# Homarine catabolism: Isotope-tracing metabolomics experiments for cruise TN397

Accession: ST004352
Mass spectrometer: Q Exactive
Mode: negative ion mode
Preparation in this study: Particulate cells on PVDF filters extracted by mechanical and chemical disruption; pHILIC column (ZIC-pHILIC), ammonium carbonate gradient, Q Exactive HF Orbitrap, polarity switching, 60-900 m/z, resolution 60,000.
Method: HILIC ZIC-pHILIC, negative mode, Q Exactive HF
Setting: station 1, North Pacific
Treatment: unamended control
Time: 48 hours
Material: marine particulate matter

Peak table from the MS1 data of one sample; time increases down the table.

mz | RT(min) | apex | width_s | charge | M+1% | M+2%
191.0933 | 23.74 | 5.6e4 | 7 | - | - | -
121.0285 | 23.76 | 2.3e5 | 71 | - | - | -
84.0079 | 23.76 | 2.3e5 | 29 | - | - | -
176.0571 | 23.76 | 6.4e4 | 18 | - | - | -
190.9181 | 23.76 | 4.8e4 | 25 | - | - | -
61.9882 | 23.78 | 5.4e4 | 13 | - | - | -
142.0613 | 23.78 | 5.4e4 | 12 | - | - | -
128.0091 | 23.78 | 4.4e4 | 14 | - | - | -
83.0000 | 23.79 | 4.8e4 | 6 | - | - | -
218.0679 | 23.79 | 4.8e4 | 6 | - | - | -
111.0188 | 23.81 | 5.2e5 | 6 | - | - | -
185.0461 | 23.81 | 5.0e4 | 8 | - | - | -
164.0821 | 23.82 | 4.8e4 | 21 | - | - | -
121.0396 | 23.84 | 4.9e5 | 27 | - | - | -
92.0323 | 23.84 | 9.9e4 | 29 | - | - | -
117.0198 | 23.84 | 7.9e4 | 20 | - | - | -
207.9528 | 23.84 | 5.6e4 | 64 | - | - | -
165.0297 | 23.84 | 4.3e4 | 6 | - | - | -
61.2216 | 23.85 | 4.7e4 | 11 | - | - | -
117.0447 | 23.85 | 4.3e4 | 17 | - | - | -
61.0012 | 23.87 | 3.7e5 | 6 | - | - | -
117.0181 | 23.87 | 1.2e5 | 18 | - | - | -
199.0619 | 23.90 | 6.5e4 | 13 | - | - | -
157.1225 | 23.93 | 1.9e5 | 125 | - | - | -
124.0541 | 23.93 | 4.2e4 | 11 | - | - | -
94.9919 | 23.95 | 3.1e5 | 60 | - | - | -
200.0573 | 23.95 | 5.3e4 | 19 | - | - | -
220.0837 | 23.95 | 4.5e4 | 19 | - | - | -
112.0267 | 23.95 | 4.4e4 | 17 | - | - | -
117.0032 | 23.95 | 4.2e4 | 6 | - | - | -
61.0087 | 23.96 | 1.6e5 | 11 | - | - | -
93.0083 | 23.98 | 5.1e5 | 27 | - | - | -
82.0399 | 23.98 | 4.5e5 | 79 | - | - | -
130.0400 | 23.98 | 3.1e5 | 92 | - | - | -
135.0302 | 23.98 | 1.8e5 | 51 | - | - | -
117.0295 | 23.98 | 5.1e4 | 35 | - | - | -
61.0014 | 23.99 | 3.0e5 | 10 | - | - | -
142.0401 | 23.99 | 6.6e4 | 21 | - | - | -
207.0521 | 23.99 | 5.1e4 | 20 | - | - | -
164.0651 | 23.99 | 4.9e4 | 7 | - | - | -
81.0446 | 24.01 | 5.3e5 | 52 | - | - | -
61.1153 | 24.01 | 1.9e5 | 8 | - | - | -
117.0447 | 24.01 | 5.1e4 | 5 | - | - | -
188.0459 | 24.01 | 4.9e4 | 13 | - | - | -
198.0780 | 24.01 | 4.7e4 | 11 | - | - | -
114.0550 | 24.01 | 4.7e4 | 10 | - | - | -
124.0506 | 24.02 | 5.0e5 | 42 | - | - | -
87.0076 | 24.02 | 4.1e5 | 43 | - | - | -
118.0036 | 24.02 | 5.6e4 | 32 | - | - | -
84.0272 | 24.04 | 2.0e5 | 78 | - | - | -
218.0680 | 24.04 | 6.3e4 | 24 | - | - | -
173.0825 | 24.04 | 5.3e4 | 42 | - | - | -
198.0515 | 24.04 | 4.7e4 | 12 | - | - | -
219.0884 | 24.07 | 7.0e4 | 22 | - | - | -
100.9981 | 24.07 | 5.6e4 | 20 | - | - | -
120.9712 | 24.07 | 4.9e4 | 27 | - | - | -
161.0825 | 24.07 | 4.6e4 | 20 | - | - | -
153.0409 | 24.09 | 4.5e4 | 20 | - | - | -
80.0130 | 24.10 | 4.7e4 | 13 | - | - | -
138.0379 | 24.10 | 4.4e4 | 10 | - | - | -
185.0462 | 24.10 | 4.3e4 | 21 | - | - | -
232.0839 | 24.12 | 6.3e4 | 16 | - | - | -
220.0838 | 24.12 | 5.8e4 | 6 | - | - | -
172.9762 | 24.12 | 5.5e4 | 11 | - | - | -
112.0222 | 24.12 | 4.4e4 | 19 | - | - | -
157.0610 | 24.13 | 4.3e4 | 12 | - | - | -
99.0439 | 24.15 | 4.3e4 | 8 | - | - | -
101.0233 | 24.17 | 4.7e5 | 46 | - | - | -
88.0028 | 24.17 | 2.6e5 | 90 | - | - | -
124.0141 | 24.18 | 1.0e5 | 23 | - | - | -
117.0545 | 24.18 | 5.5e4 | 16 | - | - | -
157.0246 | 24.18 | 5.1e4 | 7 | - | - | -
98.9657 | 24.20 | 2.9e5 | 38 | - | - | -
156.9423 | 24.20 | 5.4e4 | 6 | - | - | -
186.0778 | 24.21 | 7.0e4 | 30 | - | - | -
163.0505 | 24.23 | 5.9e4 | 27 | - | - | -
142.0499 | 24.23 | 4.3e4 | 6 | - | - | -
61.0087 | 24.24 | 1.9e5 | 18 | - | - | -
214.0805 | 24.24 | 1.0e5 | 34 | - | - | -
68.0242 | 24.24 | 7.4e4 | 49 | - | - | -
171.0404 | 24.26 | 6.2e4 | 33 | - | - | -
232.0838 | 24.26 | 6.2e4 | 34 | - | - | -
93.0082 | 24.27 | 5.3e5 | 25 | - | - | -
93.0334 | 24.27 | 3.6e5 | 59 | - | - | -
84.0079 | 24.27 | 3.5e5 | 24 | - | - | -
207.0883 | 24.27 | 6.2e4 | 38 | - | - | -
127.0389 | 24.27 | 4.6e4 | 6 | - | - | -
112.9844 | 24.29 | 5.9e4 | 12 | - | - | -
124.0030 | 24.31 | 5.1e4 | 22 | - | - | -
99.0439 | 24.31 | 4.2e4 | 9 | - | - | -
61.0368 | 24.32 | 9.0e4 | 16 | - | - | -
112.9981 | 24.35 | 2.1e5 | 18 | - | - | -
129.0295 | 24.37 | 2.5e5 | 44 | - | - | -
112.0393 | 24.37 | 2.0e5 | 48 | - | - | -
138.0186 | 24.37 | 9.7e4 | 63 | - | - | -
125.0710 | 24.37 | 6.8e4 | 51 | - | - | -
80.0003 | 24.37 | 5.7e4 | 22 | - | - | -
153.0490 | 24.37 | 5.2e4 | 11 | - | - | -
76.0028 | 24.38 | 4.6e5 | 51 | - | - | -
61.0172 | 24.38 | 4.2e5 | 24 | - | - | -
